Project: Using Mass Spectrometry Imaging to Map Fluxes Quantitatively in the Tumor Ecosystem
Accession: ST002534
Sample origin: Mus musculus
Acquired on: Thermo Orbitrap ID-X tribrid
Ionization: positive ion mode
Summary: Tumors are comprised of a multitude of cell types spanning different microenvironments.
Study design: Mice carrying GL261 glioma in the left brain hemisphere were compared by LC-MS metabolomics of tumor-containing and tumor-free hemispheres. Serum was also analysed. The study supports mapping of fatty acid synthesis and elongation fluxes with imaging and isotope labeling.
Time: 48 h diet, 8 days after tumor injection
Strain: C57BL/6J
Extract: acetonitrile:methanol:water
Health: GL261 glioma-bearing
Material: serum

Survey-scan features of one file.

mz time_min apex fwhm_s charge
335.143 5.37 2.9e4 8 -
276.119 5.37 2.4e4 8 -
444.332 5.37 1.5e4 11 -
228.232 5.37 1.3e4 15 -
84.081 5.41 1.3e5 10 -
126.091 5.41 5.0e4 10 -
127.050 5.41 3.4e4 13 -
94.065 5.41 2.5e4 21 -
191.130 5.44 1.6e5 10 -
85.028 5.44 1.4e5 10 -
182.087 5.44 8.5e4 10 -
182.075 5.44 7.6e4 10 -
148.043 5.44 4.9e4 13 -
165.059 5.44 4.6e4 13 -
346.054 5.44 2.9e4 8 -
163.054 5.44 2.5e4 25 -
154.123 5.44 2.5e4 34 -
168.065 5.44 2.4e4 19 -
225.087 5.44 1.9e4 8 -
393.169 5.44 1.8e4 15 -
615.975 5.44 1.5e4 17 -
165.127 5.44 1.4e4 13 -
454.347 5.44 1.2e4 49 -
151.061 5.44 1.2e4 40 -
139.087 5.44 1.1e4 40 -
149.132 5.44 1.1e4 38 -
103.054 5.48 1.8e5 15 -
162.124 5.48 1.8e5 8 -
109.065 5.48 1.8e5 13 -
160.129 5.48 1.3e5 6 -
106.065 5.48 1.3e5 13 -
162.099 5.48 1.3e5 10 -
162.103 5.48 1.2e5 15 -
162.101 5.48 1.1e5 13 -
160.129 5.48 1.0e5 8 -
260.058 5.48 9.1e4 15 -
204.063 5.48 9.1e4 15 -
136.079 5.48 8.3e4 13 -
107.049 5.48 8.3e4 10 -
183.078 5.48 6.9e4 10 -
173.410 5.48 5.9e4 10 -
117.057 5.48 5.4e4 13 -
91.056 5.48 4.8e4 10 -
288.138 5.48 4.5e4 8 -
248.113 5.48 4.4e4 10 -
285.029 5.48 3.5e4 10 -
226.045 5.48 3.5e4 15 -
134.060 5.48 3.5e4 10 -
81.070 5.48 3.2e4 40 -
77.039 5.48 3.1e4 15 -
137.073 5.48 3.0e4 8 -
93.070 5.48 2.9e4 15 -
171.077 5.48 2.6e4 25 -
162.728 5.48 2.5e4 8 -
122.092 5.48 1.5e4 13 -
75.055 5.48 1.5e4 36 -
322.847 5.48 1.3e4 21 -
85.065 5.48 9.5e3 34 -
182.086 5.51 1.5e5 13 -
162.121 5.51 1.0e5 10 -
161.130 5.51 1.0e5 8 -
173.408 5.51 6.9e4 17 -
108.081 5.51 6.8e4 19 -
162.092 5.51 6.7e4 13 -
161.092 5.51 6.5e4 15 -
94.041 5.51 6.1e4 10 -
144.066 5.51 4.7e4 10 -
105.954 5.51 3.9e4 19 -
146.072 5.51 3.2e4 10 -
116.037 5.51 2.3e4 15 -
132.081 5.51 2.0e4 23 -
145.097 5.51 1.7e4 40 -
145.069 5.51 1.6e4 8 -
154.061 5.51 1.6e4 23 -
139.112 5.51 1.6e4 53 -
133.105 5.51 1.3e4 38 -
693.952 5.51 1.3e4 10 -
146.137 5.51 1.2e4 53 -
115.087 5.51 1.2e4 42 -
147.977 5.51 1.2e4 32 -
283.175 5.51 1.1e4 43 -
157.170 5.55 6.3e4 99 -
148.097 5.55 5.6e4 23 -
164.102 5.55 3.9e4 8 -
87.044 5.55 3.1e4 13 -
261.099 5.55 2.9e4 21 -
159.194 5.55 2.3e4 19 -
250.941 5.55 2.1e4 23 -
432.238 5.55 1.4e4 28 -
157.086 5.55 1.3e4 36 -
122.081 5.55 1.3e4 21 -
122.101 5.55 1.2e4 21 -
147.022 5.58 1.6e5 13 -
117.074 5.58 1.5e5 8 -
124.039 5.58 1.3e5 10 -
188.035 5.58 7.6e4 11 -
101.017 5.58 6.5e4 11 -
286.120 5.58 4.2e4 8 -
156.175 5.58 3.1e4 21 -
133.101 5.58 1.2e4 21 -
158.118 5.58 1.1e4 24 -
663.454 5.58 8.9e3 17 -
144.102 5.62 1.4e5 13 -
74.024 5.62 3.9e4 8 -
176.092 5.62 3.2e4 11 -
330.073 5.62 1.9e4 13 -
181.122 5.62 1.5e4 26 -
92.016 5.62 1.2e4 30 -
217.107 5.62 1.2e4 19 -
212.164 5.62 8.7e3 28 -
122.094 5.65 3.7e4 21 -
144.979 5.65 2.6e4 9 -
144.979 5.65 2.5e4 30 -
174.181 5.65 2.3e4 11 -
190.119 5.65 1.7e4 11 -
130.967 5.65 1.5e4 34 -
107.086 5.65 1.4e4 51 -
358.126 5.65 1.4e4 11 -
120.056 5.65 1.4e4 26 -
173.117 5.65 1.4e4 30 -
193.122 5.65 1.4e4 22 -
97.040 5.65 1.2e4 36 -
113.035 5.65 1.2e4 22 -
115.123 5.65 1.1e4 49 -
175.182 5.65 1.1e4 11 -
82.048 5.65 1.0e4 32 -
233.113 5.65 9.0e3 9 -
197.117 5.65 8.6e3 22 -
99.092 5.65 8.4e3 19 -
185.117 5.65 7.3e3 22 -
123.055 5.69 6.6e4 61 -
211.088 5.69 5.7e4 11 -
290.135 5.69 3.4e4 9 1
306.155 5.69 1.8e4 15 -
290.100 5.69 1.7e4 11 -
469.938 5.69 1.6e4 13 -
179.107 5.69 1.5e4 36 -
139.123 5.69 1.4e4 53 -
137.071 5.69 1.2e4 53 -
112.039 5.69 1.1e4 13 -
158.081 5.69 1.0e4 11 -
168.096 5.69 9.9e3 19 -
233.104 5.69 7.5e3 9 -
165.102 5.69 7.2e3 15 -
220.133 5.69 6.9e3 23 -
547.915 5.72 9.9e3 9 -
426.233 5.72 9.2e3 9 -
161.096 5.72 8.8e3 22 -
149.071 5.72 7.6e3 17 -
117.074 5.76 1.3e5 9 -
132.066 5.76 1.0e5 13 -
137.046 5.76 9.8e4 9 -
112.076 5.76 9.0e4 13 -
205.097 5.76 8.4e4 9 -
150.058 5.76 7.5e4 9 -
104.107 5.76 6.7e4 9 -
204.123 5.76 6.6e4 9 -
120.081 5.76 5.1e4 21 -
206.130 5.76 4.4e4 9 -
146.060 5.76 3.3e4 9 -
365.174 5.76 3.2e4 11 -
101.107 5.76 2.2e4 26 -
133.032 5.76 2.2e4 11 -
87.092 5.76 1.7e4 11 -
120.102 5.76 1.0e4 13 -
129.055 5.76 9.8e3 23 -
256.263 5.76 8.3e3 32 -
194.085 5.80 1.8e5 34 1
286.140 5.80 1.5e5 17 1
239.139 5.80 7.0e4 26 1
248.095 5.80 4.7e4 9 -
117.066 5.80 4.3e4 11 -
115.075 5.80 2.2e4 45 -
231.097 5.80 2.0e4 24 -
250.051 5.80 2.0e4 22 -
269.247 5.80 1.7e4 26 -
241.155 5.80 1.7e4 36 -
304.150 5.80 1.6e4 9 -
290.160 5.80 1.3e4 36 -
209.117 5.80 1.2e4 24 -
186.149 5.80 1.2e4 24 -
149.060 5.80 1.2e4 22 -
276.930 5.80 1.1e4 13 -
352.196 5.80 1.1e4 15 -
257.149 5.80 1.1e4 24 -
388.342 5.80 1.0e4 21 -
284.295 5.80 1.0e4 13 -
200.237 5.80 1.0e4 23 -
314.915 5.80 9.7e3 15 -
131.082 5.80 9.5e3 28 -
239.164 5.80 9.4e3 15 -
204.056 5.80 9.3e3 13 -
156.138 5.80 9.0e3 19 -
167.081 5.80 9.0e3 9 -
334.186 5.80 9.0e3 30 -
193.134 5.80 8.4e3 13 -
179.126 5.80 8.3e3 19 -
365.105 5.80 8.1e3 11 -
348.202 5.80 8.1e3 17 -
182.118 5.80 7.9e3 17 -
200.128 5.80 7.7e3 9 -
116.107 5.80 7.6e3 19 -
175.148 5.80 7.2e3 11 -
388.184 5.80 6.8e3 15 -
147.080 5.80 6.7e3 17 -
153.102 5.80 6.5e3 15 -
176.107 5.80 6.3e3 11 -
395.156 5.83 3.2e4 11 -
391.024 5.83 2.0e4 9 -
236.938 5.83 2.0e4 19 -
203.053 5.83 1.7e4 19 -
392.146 5.83 1.3e4 9 -
212.101 5.83 1.3e4 34 -
389.136 5.83 1.3e4 9 -
394.153 5.83 9.7e3 9 -
221.117 5.83 8.7e3 15 -
210.134 5.83 7.8e3 28 -
209.073 5.87 1.6e5 13 -
176.128 5.87 8.5e4 11 -
176.971 5.87 7.1e4 24 -
206.063 5.87 2.5e4 17 -
282.094 5.87 2.2e4 9 -
207.066 5.87 1.4e4 17 -
212.089 5.87 1.2e4 23 -
205.059 5.87 1.1e4 13 -
80.024 5.87 9.3e3 9 -
398.187 5.90 9.8e4 9 -
201.107 5.90 7.9e4 9 -
203.114 5.90 5.6e4 9 -
186.107 5.90 4.9e4 13 -
134.081 5.90 4.2e4 13 -
198.097 5.90 4.2e4 11 -
202.111 5.90 4.0e4 9 -
395.176 5.90 3.8e4 9 -
403.142 5.90 3.7e4 11 -
298.956 5.90 3.5e4 11 -
200.104 5.90 3.3e4 9 -
199.101 5.90 2.9e4 9 -
392.166 5.90 2.6e4 6 -
397.183 5.90 2.4e4 9 -
385.129 5.90 2.3e4 13 -
208.069 5.90 2.3e4 15 -
287.050 5.90 1.9e4 9 -
397.190 5.90 1.8e4 8 -
89.042 5.90 1.8e4 15 -
233.113 5.90 1.7e4 8 -
349.100 5.90 1.5e4 11 -
307.095 5.90 1.4e4 11 -
151.070 5.90 1.3e4 9 -
878.144 5.90 1.1e4 10 -
876.043 5.90 1.0e4 19 -
126.066 5.94 2.9e4 49 -
270.064 5.94 1.2e4 8 -
878.743 5.94 1.1e4 12 -
500.218 5.97 2.2e4 8 -
306.149 6.01 1.4e5 14 -
98.060 6.01 4.0e4 19 -
315.149 6.01 3.7e4 10 -
317.156 6.01 2.7e4 10 -
318.160 6.01 1.9e4 8 -
316.153 6.01 1.9e4 8 -
878.346 6.01 1.9e4 12 2
300.129 6.01 1.6e4 10 -
302.135 6.01 1.6e4 10 -
198.043 6.01 1.6e4 8 -
102.058 6.01 1.5e4 10 -
309.129 6.01 1.4e4 10 -
877.943 6.01 1.3e4 15 2
877.550 6.01 9.7e3 8 -
311.124 6.04 1.1e5 12 -
348.071 6.04 9.8e4 12 -
120.063 6.04 8.6e4 12 -
314.134 6.04 6.9e4 17 1
370.095 6.04 6.6e4 10 -
120.070 6.04 4.1e4 10 -
305.146 6.04 2.3e4 12 -
304.142 6.04 1.4e4 12 -
120.076 6.04 1.3e4 8 -
252.073 6.04 1.3e4 10 -
75.056 6.04 9.8e3 16 -
120.068 6.08 1.7e5 10 1
127.021 6.08 1.5e5 16 -
313.131 6.08 7.7e4 12 -
312.127 6.08 7.1e4 14 -
870.154 6.08 5.3e4 10 -
120.060 6.08 2.5e4 10 -
253.076 6.08 1.5e4 8 -
745.641 6.08 1.4e4 8 -
751.096 6.11 5.2e4 10 -
518.093 6.11 4.4e4 10 -
628.077 6.11 3.2e4 8 -
120.071 6.11 3.2e4 8 -
120.069 6.11 3.1e4 12 -
876.111 6.11 1.9e4 8 -
122.102 6.11 1.0e4 12 -
386.214 6.11 9.3e3 8 -
174.087 6.15 1.4e5 12 -
188.103 6.15 9.8e4 12 -
126.026 6.15 8.8e4 12 -
398.033 6.15 6.7e4 14 -
126.025 6.18 1.7e5 8 1
294.095 6.18 1.5e5 8 -
195.123 6.18 1.4e5 8 -
114.055 6.18 1.4e5 8 -
127.019 6.18 1.4e5 12 -
222.144 6.18 1.1e5 8 -
98.984 6.18 1.0e5 8 -
345.078 6.18 9.7e4 8 -
252.144 6.18 8.7e4 8 -
250.150 6.18 8.4e4 6 -
100.112 6.18 8.1e4 50 -
398.187 6.18 8.0e4 10 -
280.092 6.18 7.7e4 10 -
166.098 6.18 7.6e4 8 -
415.212 6.18 7.3e4 8 -
198.149 6.18 7.2e4 8 -
146.092 6.18 6.9e4 8 -
227.124 6.18 6.7e4 8 -
109.101 6.18 6.6e4 167 -
138.103 6.18 6.6e4 10 -
203.114 6.18 6.2e4 8 -
158.096 6.18 6.0e4 10 -
153.091 6.18 5.7e4 8 -
111.044 6.18 5.0e4 8 -
387.180 6.18 4.6e4 8 -
165.091 6.18 4.4e4 8 -
182.085 6.18 4.0e4 14 -
151.096 6.18 3.9e4 33 -
168.077 6.18 3.8e4 12 -
119.086 6.18 3.7e4 14 -
80.024 6.18 3.4e4 8 -
876.642 6.18 3.3e4 19 -
120.081 6.18 3.2e4 44 -
213.095 6.18 2.9e4 19 -
124.103 6.18 2.8e4 8 -
338.342 6.18 2.3e4 12 -
227.128 6.18 2.2e4 12 -
173.410 6.22 1.7e5 10 -
215.070 6.22 1.1e5 6 -
312.104 6.22 1.1e5 8 -
136.062 6.22 8.3e4 21 -
136.088 6.22 7.9e4 16 -
132.069 6.22 7.0e4 16 -
226.121 6.22 6.5e4 8 -
148.043 6.22 6.2e4 8 -
209.073 6.22 6.1e4 16 -
283.102 6.22 5.7e4 10 -
290.269 6.22 4.8e4 12 -
877.841 6.22 4.6e4 18 -
201.107 6.22 4.6e4 8 -
313.108 6.22 4.4e4 8 -
129.102 6.22 3.7e4 19 -
204.138 6.22 3.4e4 33 -
576.411 6.22 2.1e4 38 -
279.148 6.25 1.6e5 10 -
276.138 6.25 1.4e5 10 -
275.135 6.25 3.9e4 10 -
72.055 6.25 3.7e4 6 -
127.033 6.25 2.7e4 14 -
132.091 6.28 6.5e4 14 -
278.145 6.28 5.3e4 8 -
132.061 6.28 5.2e4 8 -
877.143 6.28 4.0e4 10 -
132.109 6.28 3.3e4 8 -
132.049 6.28 3.0e4 10 -
132.045 6.28 2.8e4 10 -
87.055 6.32 1.8e5 14 -
263.146 6.32 7.3e4 8 -
664.117 6.32 5.7e4 12 -
90.057 6.32 5.7e4 10 -
72.055 6.32 4.0e4 8 -
117.076 6.32 3.4e4 16 -
264.149 6.32 3.0e4 8 -
153.077 6.35 1.8e5 10 -
90.057 6.35 1.2e5 10 -
132.087 6.35 7.8e4 12 -
133.084 6.35 6.8e4 12 -
154.059 6.35 5.3e4 10 -
87.079 6.35 4.0e4 14 -
122.099 6.35 3.9e4 12 -
90.058 6.35 3.6e4 10 -
136.084 6.35 3.2e4 8 -
343.165 6.35 3.2e4 12 -
110.027 6.39 1.4e5 11 -
92.016 6.39 2.0e4 8 -
252.078 6.39 1.2e4 10 -
129.066 6.42 1.3e5 17 -
191.122 6.42 1.0e5 13 -
157.061 6.42 5.1e4 9 -
252.118 6.46 3.8e4 9 -
139.050 6.46 2.3e4 112 -
146.081 6.46 1.4e4 45 -
249.108 6.49 8.1e4 13 -
234.077 6.49 7.7e4 15 -
279.102 6.49 6.9e4 11 -
105.070 6.49 4.9e4 15 -
282.279 6.49 4.3e4 11 -
320.144 6.49 4.0e4 11 -
153.054 6.49 3.8e4 13 -
195.138 6.49 3.7e4 15 -
